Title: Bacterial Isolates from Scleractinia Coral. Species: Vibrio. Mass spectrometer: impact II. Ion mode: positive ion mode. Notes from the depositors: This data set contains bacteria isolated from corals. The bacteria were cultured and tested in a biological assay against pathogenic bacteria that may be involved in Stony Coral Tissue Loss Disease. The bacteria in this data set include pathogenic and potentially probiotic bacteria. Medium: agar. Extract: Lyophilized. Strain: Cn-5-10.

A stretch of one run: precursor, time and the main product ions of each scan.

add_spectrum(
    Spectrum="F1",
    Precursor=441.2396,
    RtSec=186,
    data={213.124: 100, 70.065: 22, 116.071: 12, 200.139: 5}
)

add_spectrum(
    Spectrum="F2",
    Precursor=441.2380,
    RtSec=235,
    data={213.124: 100, 70.065: 21, 116.071: 18, 200.140: 5}
)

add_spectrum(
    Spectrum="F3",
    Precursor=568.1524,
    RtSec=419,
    data={144.044: 100, 568.152: 27, 231.043: 20, 439.111: 14, 263.085: 11, 177.033: 10, 185.037: 4, 130.050: 4, 90.037: 3}
)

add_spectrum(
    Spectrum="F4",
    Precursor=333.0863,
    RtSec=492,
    data={259.087: 100, 231.094: 14, 333.088: 11, 144.046: 5}
)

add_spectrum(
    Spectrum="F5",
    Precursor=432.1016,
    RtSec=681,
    data={329.074: 100, 432.102: 32, 357.070: 19, 270.093: 3}
)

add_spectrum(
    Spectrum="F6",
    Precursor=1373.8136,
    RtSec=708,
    data={452.276: 100, 903.545: 52, 311.258: 31, 434.266: 17}
)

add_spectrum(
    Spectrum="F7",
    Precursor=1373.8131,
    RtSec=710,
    data={452.278: 100, 903.545: 49, 311.259: 30, 434.266: 16, 1373.804: 5}
)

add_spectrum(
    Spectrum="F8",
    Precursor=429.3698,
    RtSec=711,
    data={429.369: 100, 116.071: 41, 70.065: 10, 74.023: 5}
)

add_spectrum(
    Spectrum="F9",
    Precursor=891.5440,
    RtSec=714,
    data={299.258: 100, 452.276: 55, 440.277: 46, 311.258: 39, 891.545: 13, 216.063: 4}
)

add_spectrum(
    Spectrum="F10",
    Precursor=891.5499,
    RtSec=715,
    data={299.258: 100, 452.276: 76, 311.258: 56, 440.276: 54, 891.544: 20, 216.063: 5, 155.010: 3}
)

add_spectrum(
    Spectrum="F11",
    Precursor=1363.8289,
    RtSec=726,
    data={440.277: 100, 879.547: 48, 299.259: 24, 422.267: 18, 1363.829: 4}
)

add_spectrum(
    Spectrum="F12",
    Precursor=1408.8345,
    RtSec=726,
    data={440.278: 100, 924.556: 42, 299.259: 26, 422.267: 18}
)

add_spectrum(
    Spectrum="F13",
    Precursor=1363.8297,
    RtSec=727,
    data={440.278: 100, 879.548: 49, 299.259: 24, 422.268: 17, 1363.829: 5}
)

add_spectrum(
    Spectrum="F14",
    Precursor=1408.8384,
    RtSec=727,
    data={440.278: 100, 924.557: 44, 299.259: 24, 422.268: 19}
)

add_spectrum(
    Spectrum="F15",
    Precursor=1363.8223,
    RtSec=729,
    data={440.277: 100, 879.545: 50, 299.258: 24, 422.267: 17, 1363.828: 4}
)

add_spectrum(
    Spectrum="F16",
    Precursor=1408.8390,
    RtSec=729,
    data={440.277: 100, 924.556: 44, 299.258: 27, 422.267: 19}
)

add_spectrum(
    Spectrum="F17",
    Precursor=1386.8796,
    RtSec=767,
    data={454.293: 100, 339.289: 73, 480.308: 34, 933.591: 29, 313.274: 21, 907.576: 18, 1386.876: 18, 436.283: 16}
)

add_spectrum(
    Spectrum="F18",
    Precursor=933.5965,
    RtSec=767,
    data={339.289: 100, 480.308: 45, 454.292: 33, 313.274: 27, 933.592: 12}
)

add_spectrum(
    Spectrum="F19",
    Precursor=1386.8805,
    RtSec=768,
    data={454.293: 100, 339.289: 84, 480.309: 42, 933.593: 37, 313.274: 24, 1386.878: 20, 907.576: 19, 436.283: 17}
)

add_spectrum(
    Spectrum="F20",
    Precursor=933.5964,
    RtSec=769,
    data={339.290: 100, 480.309: 43, 454.293: 32, 313.274: 27, 933.594: 12, 216.064: 3}
)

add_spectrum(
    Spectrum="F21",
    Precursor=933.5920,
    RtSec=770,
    data={339.289: 100, 480.308: 41, 454.292: 31, 313.274: 27, 933.593: 13, 216.063: 3}
)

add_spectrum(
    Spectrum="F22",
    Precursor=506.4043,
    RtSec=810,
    data={104.107: 100, 506.405: 36, 132.102: 17}
)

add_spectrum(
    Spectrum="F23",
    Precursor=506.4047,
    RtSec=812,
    data={104.107: 100, 506.404: 40, 132.102: 20, 86.096: 3}
)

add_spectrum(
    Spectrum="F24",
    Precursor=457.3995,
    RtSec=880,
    data={457.400: 100, 116.071: 49, 70.065: 14, 112.076: 6, 74.023: 5}
)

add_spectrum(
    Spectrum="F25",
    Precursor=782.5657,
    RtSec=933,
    data={184.073: 100, 782.566: 18, 86.096: 9}
)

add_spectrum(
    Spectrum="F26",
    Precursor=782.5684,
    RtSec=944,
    data={184.073: 100, 146.982: 22, 782.566: 18, 86.096: 6}
)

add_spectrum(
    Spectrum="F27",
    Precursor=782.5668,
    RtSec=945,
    data={184.073: 100, 146.982: 25, 782.565: 21, 86.096: 7}
)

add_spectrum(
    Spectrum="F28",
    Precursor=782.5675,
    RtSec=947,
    data={184.073: 100, 146.982: 26, 782.565: 20, 86.096: 7}
)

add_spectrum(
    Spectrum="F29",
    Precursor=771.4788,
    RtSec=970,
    data={184.074: 100, 599.466: 40, 289.217: 29, 311.259: 14, 345.243: 12, 771.482: 11, 191.142: 7, 95.085: 4, 86.096: 4, 121.102: 4, 135.117: 4, 81.069: 4}
)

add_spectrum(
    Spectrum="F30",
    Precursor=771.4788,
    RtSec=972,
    data={184.073: 100, 599.467: 31, 289.216: 21, 771.482: 9, 345.243: 9, 311.259: 8, 121.101: 4, 81.070: 3, 86.096: 3}
)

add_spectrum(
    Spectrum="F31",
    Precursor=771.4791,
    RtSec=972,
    data={184.074: 100, 599.466: 23, 289.217: 16, 311.259: 8, 86.096: 4}
)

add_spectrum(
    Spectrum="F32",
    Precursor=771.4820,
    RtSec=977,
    data={184.073: 100, 599.466: 33, 289.216: 28, 771.482: 13, 345.244: 11, 311.259: 11, 95.086: 3, 121.102: 3, 86.097: 3}
)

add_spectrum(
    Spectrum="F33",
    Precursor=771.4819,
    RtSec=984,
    data={184.074: 100, 599.467: 41, 289.217: 36, 345.243: 15, 771.482: 13, 311.258: 12, 165.128: 7, 191.143: 6, 121.101: 4, 95.086: 4, 261.222: 4, 125.000: 3, 86.096: 3, 81.070: 3}
)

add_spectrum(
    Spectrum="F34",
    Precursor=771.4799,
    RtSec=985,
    data={184.074: 100, 289.217: 29, 599.467: 29, 771.485: 12, 345.243: 11, 311.260: 9, 165.129: 6, 191.143: 5, 86.097: 5, 95.085: 4, 121.102: 4}
)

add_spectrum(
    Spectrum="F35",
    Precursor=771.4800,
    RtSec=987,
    data={184.074: 100, 599.466: 23, 289.217: 20, 771.485: 9, 345.244: 7, 311.259: 6, 125.000: 4, 86.096: 3}
)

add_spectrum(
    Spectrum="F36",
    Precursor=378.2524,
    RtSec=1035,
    data={220.170: 100, 376.321: 63, 307.742: 57, 142.026: 37, 234.185: 17, 280.264: 11, 81.070: 4}
)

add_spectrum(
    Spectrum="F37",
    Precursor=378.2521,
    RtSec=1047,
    data={220.170: 100, 376.321: 83, 307.742: 39, 142.026: 25, 94.065: 16, 190.159: 12, 280.263: 8, 85.064: 4}
)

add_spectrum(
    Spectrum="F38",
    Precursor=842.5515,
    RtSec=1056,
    data={276.232: 100, 842.552: 51, 332.259: 35, 670.539: 15, 378.300: 13, 330.243: 11, 360.291: 11, 840.540: 10, 199.072: 9, 547.475: 5, 85.064: 3}
)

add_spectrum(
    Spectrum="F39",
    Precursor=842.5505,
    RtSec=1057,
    data={276.233: 100, 842.553: 50, 332.259: 33, 670.539: 15, 378.301: 12, 360.290: 11, 330.244: 10, 159.102: 7, 434.327: 4, 350.271: 3}
)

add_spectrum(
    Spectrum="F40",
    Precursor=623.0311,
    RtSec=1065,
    data={312.326: 100, 540.005: 45, 393.970: 24, 331.955: 15, 415.972: 14, 351.960: 11, 291.939: 8, 289.943: 7, 269.937: 6, 125.992: 6}
)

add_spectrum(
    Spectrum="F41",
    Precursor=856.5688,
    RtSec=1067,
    data={290.248: 100, 856.568: 56, 346.274: 35, 684.553: 18, 392.318: 16, 374.307: 9, 159.102: 7, 854.553: 7, 311.258: 6, 430.331: 5}
)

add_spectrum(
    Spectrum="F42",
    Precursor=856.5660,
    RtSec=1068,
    data={290.247: 100, 856.566: 48, 346.274: 34, 684.552: 14, 392.316: 13, 374.305: 8, 159.102: 7, 311.258: 5, 448.342: 4}
)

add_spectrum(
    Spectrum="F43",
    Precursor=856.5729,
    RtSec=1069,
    data={290.248: 100, 856.569: 52, 346.274: 32, 684.555: 15, 392.316: 14, 374.306: 9, 311.258: 6, 159.103: 5, 448.342: 5}
)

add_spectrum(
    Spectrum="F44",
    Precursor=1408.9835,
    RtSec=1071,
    data={549.488: 100, 1408.987: 35, 690.507: 29, 521.457: 10, 280.264: 5}
)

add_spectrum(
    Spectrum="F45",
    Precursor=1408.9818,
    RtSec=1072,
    data={549.488: 100, 1408.986: 30, 690.508: 29, 280.265: 3}
)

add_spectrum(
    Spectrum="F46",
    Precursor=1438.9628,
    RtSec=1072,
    data={547.472: 100, 575.504: 22, 311.259: 13, 716.523: 7, 1436.010: 5, 719.484: 4}
)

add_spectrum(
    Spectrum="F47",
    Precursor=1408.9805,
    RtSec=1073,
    data={549.489: 100, 1408.987: 31, 690.507: 26, 280.265: 3}
)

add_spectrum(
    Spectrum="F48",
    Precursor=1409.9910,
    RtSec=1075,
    data={549.487: 100, 690.505: 29, 547.472: 5, 280.263: 3}
)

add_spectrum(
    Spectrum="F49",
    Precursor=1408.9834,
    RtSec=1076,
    data={549.487: 100, 1408.985: 35, 690.505: 28, 280.264: 3}
)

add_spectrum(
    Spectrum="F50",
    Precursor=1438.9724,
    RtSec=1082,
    data={547.471: 100, 575.503: 28, 716.520: 9, 311.258: 8, 1436.006: 8, 719.484: 4}
)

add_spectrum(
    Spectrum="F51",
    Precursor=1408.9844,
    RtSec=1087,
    data={549.487: 100, 1408.983: 35, 690.504: 29}
)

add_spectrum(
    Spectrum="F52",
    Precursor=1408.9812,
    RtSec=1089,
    data={549.489: 100, 1408.990: 33, 690.507: 28, 280.264: 3}
)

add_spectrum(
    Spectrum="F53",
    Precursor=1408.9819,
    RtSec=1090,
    data={549.487: 100, 1408.986: 30, 690.507: 25}
)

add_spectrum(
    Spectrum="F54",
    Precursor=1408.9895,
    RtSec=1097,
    data={549.487: 100, 1408.988: 37, 690.507: 30, 575.504: 9, 1407.028: 8, 280.265: 5}
)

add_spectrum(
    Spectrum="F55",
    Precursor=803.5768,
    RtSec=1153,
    data={184.073: 100, 631.565: 31, 800.614: 17, 95.085: 6, 81.069: 4}
)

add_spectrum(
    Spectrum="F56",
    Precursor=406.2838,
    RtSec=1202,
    data={335.775: 100, 276.233: 66, 142.027: 38, 290.249: 21, 220.171: 14, 294.245: 10, 378.300: 6, 85.064: 6, 81.070: 5}
)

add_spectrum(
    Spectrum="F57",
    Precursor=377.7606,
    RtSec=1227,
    data={307.251: 100, 321.256: 33, 233.202: 25, 280.264: 11, 94.066: 11, 238.181: 7, 81.070: 5}
)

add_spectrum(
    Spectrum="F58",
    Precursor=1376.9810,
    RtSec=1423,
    data={547.473: 100, 688.491: 11, 280.264: 4}
)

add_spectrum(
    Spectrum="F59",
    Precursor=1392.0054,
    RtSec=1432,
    data={547.473: 100, 1392.008: 91, 563.504: 84, 688.491: 11, 280.264: 6}
)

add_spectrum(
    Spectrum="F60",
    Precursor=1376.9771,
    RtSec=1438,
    data={547.472: 100, 688.491: 11}
)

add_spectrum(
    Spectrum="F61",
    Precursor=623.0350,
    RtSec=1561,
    data={540.007: 100, 393.972: 75, 331.955: 45, 413.978: 45, 455.988: 44, 351.961: 33, 289.944: 28, 269.938: 21, 311.948: 19, 125.992: 18}
)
